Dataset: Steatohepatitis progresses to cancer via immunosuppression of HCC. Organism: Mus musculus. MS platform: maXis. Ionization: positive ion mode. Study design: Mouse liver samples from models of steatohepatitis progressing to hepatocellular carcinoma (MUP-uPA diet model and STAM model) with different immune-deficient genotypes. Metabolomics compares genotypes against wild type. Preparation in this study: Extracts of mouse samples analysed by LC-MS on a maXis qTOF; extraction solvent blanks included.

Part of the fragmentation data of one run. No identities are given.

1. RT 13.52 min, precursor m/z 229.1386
145.949 | 131
148.084 | 71
149.069 | 49
163.972 | 94
170.076 | 71
183.985 | 71
229.136 | 1000

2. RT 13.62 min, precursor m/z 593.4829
142.938 | 20
327.335 | 13
511.281 | 17
545.495 | 10
547.505 | 16
573.522 | 79
574.534 | 25
575.543 | 10
576.440 | 110
576.526 | 12
577.445 | 40
590.396 | 17
590.456 | 221
590.582 | 10
591.304 | 12
591.348 | 11
591.464 | 109
593.488 | 1000

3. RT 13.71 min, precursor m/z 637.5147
149.131 | 43
167.098 | 60
199.100 | 43
227.901 | 48
232.128 | 40
255.198 | 40
285.232 | 40
307.703 | 54
308.266 | 43
329.815 | 50
330.251 | 497
330.316 | 48
423.333 | 59
561.436 | 50
617.555 | 52
618.487 | 74
618.628 | 48
634.219 | 41
634.432 | 92
635.411 | 54
635.503 | 235
637.512 | 1000

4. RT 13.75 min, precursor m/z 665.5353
173.087 | 20
222.179 | 33
241.114 | 21
251.935 | 27
253.077 | 27
309.297 | 20
309.332 | 28
325.242 | 19
403.354 | 24
444.348 | 20
595.073 | 28
613.465 | 28
641.020 | 25
662.441 | 30
662.488 | 38
662.544 | 39
662.606 | 19
663.423 | 87
663.517 | 31
663.551 | 29
664.013 | 37
665.536 | 1000

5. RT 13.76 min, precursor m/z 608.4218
87.043 | 23
111.117 | 25
131.085 | 24
191.908 | 29
193.084 | 22
201.006 | 26
241.172 | 23
266.277 | 26
276.231 | 23
281.240 | 38
298.271 | 21
310.261 | 21
311.305 | 21
329.236 | 28
348.250 | 21
525.462 | 25
533.626 | 21
588.439 | 23
605.433 | 27
605.517 | 26
606.455 | 55
608.421 | 1000

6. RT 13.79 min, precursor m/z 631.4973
135.114 | 66
218.150 | 92
306.122 | 128
321.242 | 73
362.185 | 252
366.306 | 69
418.249 | 307
419.268 | 71
474.311 | 243
475.303 | 96
530.372 | 447
531.378 | 184
560.498 | 87
586.438 | 1000
587.407 | 108
587.448 | 406
628.068 | 98
628.413 | 145
628.537 | 78
628.734 | 69
629.097 | 69
629.516 | 170

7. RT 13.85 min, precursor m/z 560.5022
91.058 | 25
133.087 | 16
179.075 | 16
200.122 | 20
230.981 | 16
248.157 | 19
266.282 | 19
294.279 | 23
295.265 | 25
343.212 | 16
358.113 | 37
395.084 | 18
439.318 | 24
535.382 | 21
539.295 | 20
539.463 | 26
544.530 | 22
557.536 | 20
558.325 | 22
558.456 | 26
558.499 | 27
560.507 | 1000

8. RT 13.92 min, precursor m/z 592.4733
139.078 | 29
175.089 | 47
188.107 | 90
201.114 | 37
202.117 | 118
203.125 | 27
217.140 | 27
389.312 | 29
423.964 | 37
425.378 | 26
532.420 | 30
550.432 | 29
575.531 | 27
576.384 | 33
576.442 | 394
577.449 | 200
578.449 | 38
589.418 | 31
589.552 | 39
590.467 | 229
590.564 | 27
592.474 | 1000

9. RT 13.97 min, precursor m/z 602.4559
121.098 | 53
209.193 | 57
221.143 | 52
292.131 | 82
293.140 | 84
308.161 | 65
321.130 | 160
322.139 | 137
323.147 | 94
336.173 | 52
354.372 | 52
377.202 | 53
391.225 | 55
405.227 | 52
461.294 | 74
474.287 | 64
517.347 | 69
599.443 | 107
599.532 | 574
600.465 | 62
600.536 | 406
602.459 | 1000

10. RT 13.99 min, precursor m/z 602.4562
85.066 | 28
197.016 | 26
310.140 | 68
321.135 | 63
322.142 | 55
332.223 | 36
336.155 | 35
366.253 | 27
431.995 | 32
436.993 | 40
446.270 | 43
461.275 | 46
476.986 | 32
502.318 | 34
503.332 | 34
531.396 | 29
544.383 | 69
588.432 | 46
598.500 | 52
599.534 | 455
600.540 | 295
602.457 | 1000

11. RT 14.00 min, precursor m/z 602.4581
197.072 | 36
227.049 | 31
235.004 | 38
279.205 | 31
306.145 | 46
308.122 | 55
318.194 | 34
321.133 | 49
322.144 | 150
323.155 | 49
337.155 | 53
338.188 | 35
390.208 | 36
404.229 | 37
446.268 | 31
516.345 | 39
527.434 | 39
587.437 | 69
599.463 | 55
599.540 | 689
600.542 | 249
602.456 | 1000

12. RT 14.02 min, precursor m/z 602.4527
109.087 | 53
118.103 | 73
120.086 | 51
184.069 | 43
221.077 | 43
259.144 | 45
275.132 | 47
281.045 | 53
290.121 | 43
293.136 | 64
308.126 | 53
314.278 | 53
321.134 | 186
322.146 | 164
333.206 | 49
474.302 | 87
530.354 | 51
572.404 | 45
598.148 | 53
599.538 | 842
600.541 | 554
602.457 | 1000

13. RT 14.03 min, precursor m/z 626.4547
95.085 | 67
191.100 | 69
202.125 | 91
217.150 | 56
270.976 | 67
285.699 | 56
288.143 | 58
306.152 | 102
322.143 | 129
339.188 | 77
349.185 | 104
350.157 | 58
366.206 | 198
516.338 | 60
572.506 | 67
583.385 | 58
610.433 | 233
611.397 | 58
622.929 | 227
623.288 | 58
623.533 | 91
626.458 | 1000

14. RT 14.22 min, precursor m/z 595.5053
111.115 | 66
190.898 | 84
191.173 | 66
202.122 | 66
245.233 | 88
252.262 | 88
264.265 | 109
314.188 | 69
316.279 | 72
483.434 | 78
515.383 | 69
528.514 | 106
541.825 | 153
575.538 | 81
577.459 | 234
591.582 | 100
592.473 | 494
593.323 | 81
593.397 | 84
593.482 | 272
593.587 | 78
595.506 | 1000

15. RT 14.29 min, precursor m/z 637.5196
212.139 | 88
244.204 | 130
281.091 | 88
282.272 | 65
289.882 | 84
327.323 | 100
330.247 | 230
357.278 | 123
377.268 | 77
411.072 | 77
511.474 | 69
525.299 | 84
569.494 | 226
573.394 | 88
574.950 | 80
585.740 | 134
592.570 | 69
622.546 | 84
634.477 | 103
635.433 | 215
635.499 | 314
637.518 | 1000

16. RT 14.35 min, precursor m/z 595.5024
158.150 | 121
164.916 | 82
202.122 | 85
216.922 | 117
329.322 | 82
354.991 | 146
401.991 | 85
448.952 | 78
454.264 | 75
549.442 | 117
564.437 | 121
575.538 | 82
577.445 | 221
580.305 | 75
590.529 | 75
591.467 | 75
592.409 | 121
592.466 | 85
592.566 | 78
593.397 | 96
593.481 | 413
595.504 | 1000

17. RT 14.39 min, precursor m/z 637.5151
180.112 | 44
195.149 | 53
219.131 | 48
226.950 | 57
264.165 | 86
267.275 | 48
328.167 | 48
330.260 | 55
331.267 | 44
467.802 | 51
501.500 | 51
512.672 | 68
541.323 | 70
574.512 | 178
618.407 | 44
628.641 | 44
634.396 | 53
634.477 | 75
635.330 | 81
635.454 | 79
635.499 | 154
637.516 | 1000

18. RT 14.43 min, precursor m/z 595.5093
95.013 | 27
101.069 | 28
118.971 | 26
132.989 | 25
140.138 | 35
164.917 | 59
226.948 | 22
267.103 | 24
284.807 | 28
293.029 | 27
299.307 | 26
320.867 | 25
547.488 | 28
549.408 | 28
577.442 | 39
577.526 | 24
579.351 | 25
592.473 | 117
593.389 | 49
593.446 | 27
593.478 | 39
595.505 | 1000

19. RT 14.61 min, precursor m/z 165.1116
83.059 | 468
123.092 | 63
124.083 | 428
125.080 | 206
125.106 | 190
135.055 | 75
145.948 | 103
147.061 | 67
149.079 | 83
150.074 | 91
165.110 | 1000

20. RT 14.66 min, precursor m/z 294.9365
90.976 | 1000
135.090 | 65
158.963 | 552
171.883 | 59
188.983 | 82
192.871 | 98
210.062 | 72
211.035 | 72
212.868 | 56
213.114 | 150
214.097 | 59
222.100 | 65
226.914 | 69
226.955 | 203
227.962 | 124
249.912 | 56
254.289 | 91
255.285 | 88
256.166 | 72
293.173 | 42

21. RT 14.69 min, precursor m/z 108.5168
77.998 | 94
82.997 | 145
87.003 | 545
96.008 | 404
97.008 | 106
98.014 | 1000
100.115 | 81
101.010 | 170
106.014 | 166

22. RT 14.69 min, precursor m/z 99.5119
78.999 | 70
79.999 | 48
84.002 | 62
87.003 | 131
88.004 | 999
89.003 | 151
91.004 | 65
92.947 | 65
96.013 | 77
96.986 | 49
97.010 | 1000
98.007 | 198

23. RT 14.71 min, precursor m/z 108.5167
77.999 | 210
86.003 | 91
87.004 | 1000
87.080 | 45
95.014 | 85
96.009 | 589
96.997 | 53
97.010 | 41
98.013 | 441
104.016 | 41
106.015 | 113

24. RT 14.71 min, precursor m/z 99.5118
74.938 | 59
77.998 | 40
79.000 | 170
87.004 | 399
88.005 | 674
89.001 | 255
90.000 | 49
90.948 | 46
92.946 | 49
96.009 | 324
97.010 | 1000
98.006 | 261

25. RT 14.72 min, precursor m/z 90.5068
77.998 | 159
79.001 | 90
87.004 | 1000
88.005 | 550
88.023 | 75
89.004 | 65

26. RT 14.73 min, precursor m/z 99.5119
77.999 | 84
80.000 | 98
81.000 | 45
87.004 | 999
88.004 | 406
89.001 | 252
90.949 | 73
96.009 | 557
97.009 | 1000
98.009 | 156

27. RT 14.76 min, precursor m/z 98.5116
78.000 | 91
86.007 | 56
87.004 | 1000
88.003 | 145
90.007 | 49
90.947 | 79
96.009 | 609
97.009 | 236

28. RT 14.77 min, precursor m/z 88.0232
77.004 | 170
77.997 | 431
82.997 | 133
86.007 | 1000

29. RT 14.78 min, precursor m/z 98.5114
77.999 | 114
86.006 | 81
87.004 | 1000
88.004 | 63
96.009 | 585
97.008 | 134

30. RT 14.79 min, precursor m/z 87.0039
75.011 | 328
84.014 | 1000
84.960 | 184
87.003 | 104

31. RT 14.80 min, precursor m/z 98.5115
77.999 | 176
82.996 | 105
86.007 | 113
87.004 | 1000
88.003 | 43
90.948 | 46
96.009 | 566
97.008 | 110

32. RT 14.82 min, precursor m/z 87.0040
75.014 | 367
76.990 | 275
84.015 | 1000

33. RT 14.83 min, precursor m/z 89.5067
77.999 | 166
86.006 | 91
87.004 | 1000

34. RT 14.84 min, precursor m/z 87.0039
80.517 | 708
82.516 | 385
84.016 | 1000
87.003 | 354

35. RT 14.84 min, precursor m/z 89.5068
77.999 | 120
86.007 | 64
87.004 | 1000

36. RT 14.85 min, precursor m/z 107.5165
75.009 | 166
77.000 | 221
78.996 | 58
84.016 | 157
86.007 | 1000
87.003 | 66
93.020 | 315
95.011 | 401
95.032 | 66
97.954 | 58
97.971 | 58
98.001 | 124
99.945 | 44
102.945 | 41
105.026 | 91
105.921 | 55

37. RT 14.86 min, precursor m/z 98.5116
77.998 | 106
87.004 | 1000
90.948 | 53
96.009 | 617
97.010 | 71

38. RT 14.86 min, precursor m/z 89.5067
77.999 | 115
86.007 | 86
87.004 | 1000

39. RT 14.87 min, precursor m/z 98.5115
77.999 | 213
82.997 | 42
86.006 | 80
87.004 | 1000
90.947 | 46
95.012 | 91
96.009 | 562
97.008 | 89

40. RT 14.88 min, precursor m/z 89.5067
77.999 | 103
86.006 | 107
87.004 | 1000

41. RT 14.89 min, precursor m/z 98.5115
78.000 | 204
86.008 | 85
87.004 | 1000
95.011 | 48
96.008 | 448
97.008 | 85

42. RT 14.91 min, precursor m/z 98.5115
78.000 | 101
86.007 | 82
87.004 | 1000
88.005 | 62
90.948 | 71
95.012 | 45
96.009 | 671

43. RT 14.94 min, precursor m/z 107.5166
75.009 | 121
77.005 | 221
79.023 | 142
84.013 | 168
86.007 | 1000
86.034 | 163
87.003 | 379
88.954 | 137
93.022 | 353
95.010 | 689
97.014 | 189
97.952 | 337
98.017 | 195
104.011 | 137
105.934 | 121

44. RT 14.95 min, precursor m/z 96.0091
78.000 | 232
82.996 | 84
85.009 | 41
86.007 | 133
87.004 | 1000
90.948 | 125
96.009 | 353

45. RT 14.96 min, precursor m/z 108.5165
77.999 | 142
86.007 | 106
87.004 | 1000
90.947 | 59
95.012 | 51
96.009 | 341
99.947 | 208

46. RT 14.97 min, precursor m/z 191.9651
90.947 | 131
100.943 | 102
116.965 | 143
116.981 | 109
130.961 | 161
130.999 | 119
132.957 | 316
134.974 | 121
146.972 | 306
148.987 | 427
149.011 | 181
149.962 | 202
150.933 | 109
150.970 | 273
153.975 | 333
155.972 | 223
162.989 | 107
164.983 | 1000
171.965 | 121
171.985 | 159
174.975 | 221
189.953 | 143

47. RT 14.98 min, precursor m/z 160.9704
74.955 | 138
90.947 | 144
97.969 | 740
98.975 | 82
99.975 | 90
113.963 | 701
114.972 | 204
115.979 | 653
116.975 | 333
118.942 | 505
118.963 | 74
119.959 | 82
128.950 | 511
131.971 | 483
133.988 | 190
135.943 | 112
136.951 | 245
139.964 | 140
141.956 | 1000
153.955 | 168
155.972 | 220
158.959 | 251

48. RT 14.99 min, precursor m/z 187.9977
84.959 | 289
97.968 | 512
98.972 | 346
113.964 | 318
114.970 | 232
116.960 | 275
117.978 | 190
118.942 | 208
120.964 | 190
128.946 | 280
128.961 | 355
129.949 | 336
129.968 | 270
130.969 | 270
131.974 | 208
144.957 | 303
145.933 | 336
145.956 | 265
163.939 | 1000
164.982 | 275
181.950 | 379
187.997 | 218

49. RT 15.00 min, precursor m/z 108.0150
77.999 | 191
86.007 | 153
87.004 | 1000
90.947 | 86
95.013 | 45
96.009 | 344
97.952 | 47
99.013 | 128
99.947 | 230

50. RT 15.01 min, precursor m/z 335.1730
164.894 | 209
180.884 | 349
204.884 | 274
222.899 | 367
240.910 | 340
251.915 | 209
263.009 | 223
263.893 | 214
267.894 | 214
268.865 | 251
279.891 | 177
279.939 | 293
281.910 | 1000
282.922 | 209
286.871 | 344
291.912 | 377
292.905 | 186
309.832 | 186
309.904 | 693
310.912 | 549
313.131 | 209
333.147 | 181
